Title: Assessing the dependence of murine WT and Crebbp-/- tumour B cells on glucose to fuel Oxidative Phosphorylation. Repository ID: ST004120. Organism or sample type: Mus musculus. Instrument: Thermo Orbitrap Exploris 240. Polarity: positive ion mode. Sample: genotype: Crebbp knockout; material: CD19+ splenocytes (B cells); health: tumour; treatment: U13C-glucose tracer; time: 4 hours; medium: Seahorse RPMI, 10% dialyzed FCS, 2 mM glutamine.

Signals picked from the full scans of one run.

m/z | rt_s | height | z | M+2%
719.410 | 108 | 1.4e5 | - | -
702.544 | 108 | 7.0e4 | - | -
166.975 | 108 | 6.5e4 | - | -
235.080 | 109 | 6.6e5 | 1 | -
657.256 | 109 | 2.6e5 | - | -
461.139 | 109 | 1.9e5 | - | -
212.139 | 109 | 1.2e5 | - | -
656.755 | 109 | 8.6e4 | - | -
136.087 | 109 | 8.1e4 | - | -
592.386 | 109 | 7.6e4 | - | -
212.119 | 109 | 6.7e4 | - | -
128.071 | 109 | 6.6e4 | - | -
214.127 | 109 | 6.4e4 | - | -
192.138 | 110 | 1.0e6 | - | -
291.069 | 110 | 1.4e5 | - | -
223.144 | 110 | 9.6e4 | - | -
461.130 | 110 | 5.8e4 | - | -
218.139 | 110 | 4.0e5 | - | -
282.279 | 110 | 7.9e4 | - | -
179.126 | 110 | 5.6e4 | - | -
239.106 | 111 | 2.2e5 | - | -
812.545 | 111 | 1.3e5 | - | -
112.076 | 111 | 7.3e4 | - | -
271.165 | 111 | 7.1e4 | - | -
176.092 | 111 | 5.9e4 | - | -
564.355 | 111 | 5.8e4 | - | -
371.316 | 112 | 2.8e5 | - | -
770.567 | 112 | 9.8e4 | - | -
134.081 | 112 | 6.6e4 | - | -
301.293 | 112 | 5.6e4 | - | -
208.133 | 113 | 1.3e5 | - | -
388.342 | 113 | 1.0e5 | - | -
840.575 | 113 | 1.0e5 | 1 | -
814.614 | 113 | 9.4e4 | - | -
119.090 | 113 | 8.3e4 | - | -
400.342 | 114 | 3.7e5 | - | -
498.346 | 114 | 1.4e5 | - | -
110.060 | 114 | 1.0e5 | - | -
219.142 | 114 | 7.7e4 | - | -
188.128 | 114 | 7.5e4 | - | -
394.190 | 114 | 7.3e4 | - | -
388.254 | 114 | 7.0e4 | - | -
369.384 | 114 | 6.9e4 | - | -
136.062 | 114 | 6.9e4 | - | -
775.547 | 114 | 5.3e4 | - | -
510.356 | 115 | 2.2e5 | - | -
518.322 | 115 | 1.8e5 | - | -
482.361 | 115 | 1.2e5 | - | -
531.275 | 115 | 7.9e4 | - | -
621.311 | 115 | 6.0e4 | - | -
181.026 | 116 | 2.6e5 | - | -
838.560 | 116 | 1.4e5 | - | -
198.052 | 116 | 1.1e5 | - | -
246.170 | 116 | 6.0e4 | - | -
338.342 | 117 | 5.7e4 | - | -
326.378 | 118 | 9.2e5 | 1 | -
303.114 | 118 | 1.1e5 | - | -
419.316 | 118 | 1.0e5 | - | -
174.112 | 118 | 7.8e4 | - | -
427.155 | 118 | 6.3e4 | - | -
299.258 | 118 | 5.9e4 | - | -
812.654 | 119 | 4.0e5 | - | -
814.663 | 119 | 7.9e4 | - | -
98.071 | 120 | 6.7e5 | - | -
103.087 | 120 | 3.8e5 | - | -
74.060 | 120 | 3.3e5 | - | -
298.097 | 120 | 2.6e5 | - | -
101.071 | 120 | 1.4e5 | - | -
396.216 | 121 | 1.1e5 | - | -
332.331 | 122 | 6.5e4 | - | -
509.185 | 122 | 5.8e4 | - | -
123.055 | 123 | 9.5e5 | 1 | -
486.281 | 123 | 1.1e5 | - | -
170.092 | 123 | 6.1e4 | - | -
175.133 | 124 | 5.3e4 | - | -
789.548 | 125 | 1.0e5 | - | -
790.559 | 128 | 6.8e4 | - | -
762.529 | 130 | 8.5e4 | 1 | -
85.076 | 131 | 1.1e6 | - | -
98.071 | 131 | 1.1e6 | - | -
74.060 | 131 | 6.3e5 | - | -
329.005 | 131 | 8.9e4 | - | -
406.203 | 134 | 6.2e4 | - | -
186.222 | 135 | 5.5e4 | - | -
255.232 | 135 | 7.0e4 | - | -
98.071 | 137 | 4.8e5 | - | -
213.185 | 138 | 6.7e4 | - | -
85.076 | 140 | 1.1e6 | - | -
103.087 | 140 | 5.8e5 | - | -
223.169 | 142 | 7.4e4 | - | -
182.085 | 144 | 8.3e4 | - | -
250.209 | 144 | 6.4e4 | - | -
251.201 | 144 | 5.3e4 | - | -
229.199 | 145 | 7.6e4 | - | -
267.195 | 145 | 6.7e4 | - | -
225.148 | 145 | 6.5e4 | - | -
283.263 | 146 | 5.3e4 | - | -
257.150 | 147 | 6.3e5 | - | -
365.207 | 147 | 5.3e5 | - | -
137.107 | 147 | 4.5e5 | 1 | -
401.248 | 147 | 3.7e5 | - | -
276.196 | 147 | 2.6e5 | - | -
151.123 | 147 | 1.8e5 | - | -
269.248 | 147 | 1.0e5 | - | -
283.227 | 147 | 8.1e4 | - | -
337.184 | 147 | 6.3e4 | - | -
243.159 | 147 | 6.0e4 | - | -
239.201 | 147 | 5.6e4 | - | -
197.154 | 147 | 5.6e4 | - | -
267.232 | 147 | 5.6e4 | - | -
332.186 | 147 | 1.7e5 | - | -
282.279 | 147 | 1.6e5 | - | -
243.149 | 147 | 1.4e5 | - | -
241.180 | 147 | 1.2e5 | - | -
255.196 | 147 | 1.1e5 | - | -
344.228 | 147 | 6.7e4 | - | -
285.185 | 147 | 6.3e4 | - | -
300.290 | 148 | 7.4e5 | 1 | -
269.211 | 148 | 1.4e5 | - | -
295.227 | 148 | 6.8e4 | - | -
195.149 | 148 | 5.5e4 | - | -
100.078 | 148 | 5.4e4 | - | -
101.071 | 149 | 9.4e5 | - | -
74.060 | 149 | 6.7e5 | - | -
228.196 | 149 | 5.3e5 | - | -
99.055 | 149 | 2.5e5 | - | -
115.087 | 149 | 1.9e5 | - | -
86.084 | 149 | 1.4e5 | - | -
526.432 | 149 | 1.0e5 | - | -
136.087 | 149 | 7.6e4 | - | -
111.092 | 149 | 7.5e4 | - | -
241.216 | 149 | 7.4e4 | - | -
272.222 | 149 | 7.2e4 | - | -
87.055 | 149 | 6.5e4 | - | -
127.087 | 149 | 5.8e4 | - | -
253.180 | 149 | 5.8e4 | - | -
388.254 | 149 | 5.5e4 | - | -
265.107 | 149 | 5.3e4 | - | -
100.112 | 150 | 2.7e5 | - | -
538.162 | 150 | 1.9e5 | - | -
438.379 | 150 | 1.9e5 | - | -
332.149 | 150 | 1.4e5 | - | -
257.165 | 150 | 1.1e5 | - | -
725.558 | 150 | 7.4e4 | - | -
267.175 | 150 | 6.6e4 | - | -
237.185 | 150 | 6.2e4 | - | -
295.150 | 150 | 5.6e4 | - | -
812.674 | 151 | 4.4e5 | - | -
384.221 | 151 | 2.2e5 | - | -
611.185 | 151 | 2.1e5 | - | -
701.560 | 151 | 1.9e5 | 1 | -
165.102 | 151 | 1.6e5 | - | -
151.087 | 151 | 1.4e5 | - | -
297.242 | 151 | 1.1e5 | - | -
686.201 | 151 | 1.1e5 | - | -
198.128 | 151 | 9.4e4 | - | -
149.060 | 151 | 9.1e4 | - | -
151.131 | 152 | 2.1e5 | - | -
288.144 | 152 | 2.0e5 | - | -
161.103 | 152 | 1.2e5 | - | -
172.133 | 152 | 1.1e5 | - | -
146.980 | 152 | 1.1e5 | - | -
215.128 | 152 | 9.7e4 | - | -
258.153 | 152 | 9.0e4 | - | -
229.143 | 152 | 7.6e4 | - | -
406.222 | 152 | 7.6e4 | - | -
78.287 | 152 | 7.0e4 | - | -
298.274 | 152 | 7.0e4 | - | -
100.074 | 152 | 6.0e4 | - | -
130.086 | 153 | 4.7e5 | - | -
297.160 | 153 | 2.3e5 | - | -
343.154 | 153 | 1.6e5 | - | -
318.170 | 153 | 1.2e5 | - | -
161.103 | 153 | 9.9e4 | - | -
238.092 | 153 | 7.6e4 | - | -
512.416 | 153 | 6.7e4 | - | -
211.144 | 153 | 6.0e4 | - | -
195.123 | 154 | 3.5e5 | - | -
78.175 | 154 | 1.7e5 | - | -
111.055 | 154 | 1.6e5 | - | -
232.112 | 154 | 1.4e5 | - | -
265.118 | 154 | 1.3e5 | - | -
482.405 | 154 | 1.2e5 | - | -
312.326 | 154 | 1.1e5 | - | -
90.055 | 154 | 1.1e5 | - | -
230.118 | 154 | 8.2e4 | - | -
209.154 | 154 | 7.5e4 | - | -
539.163 | 154 | 6.7e4 | - | -
614.484 | 154 | 6.6e4 | - | -
496.421 | 154 | 6.0e4 | - | -
368.264 | 154 | 5.3e4 | - | -
110.071 | 155 | 9.7e5 | - | -
124.087 | 155 | 8.9e5 | - | -
123.092 | 155 | 6.3e5 | 1 | -
97.076 | 155 | 5.6e5 | - | -
172.072 | 155 | 5.5e5 | - | -
126.103 | 155 | 4.1e5 | - | -
74.060 | 155 | 4.1e5 | - | -
101.035 | 155 | 4.0e5 | - | -
83.060 | 155 | 3.7e5 | - | -
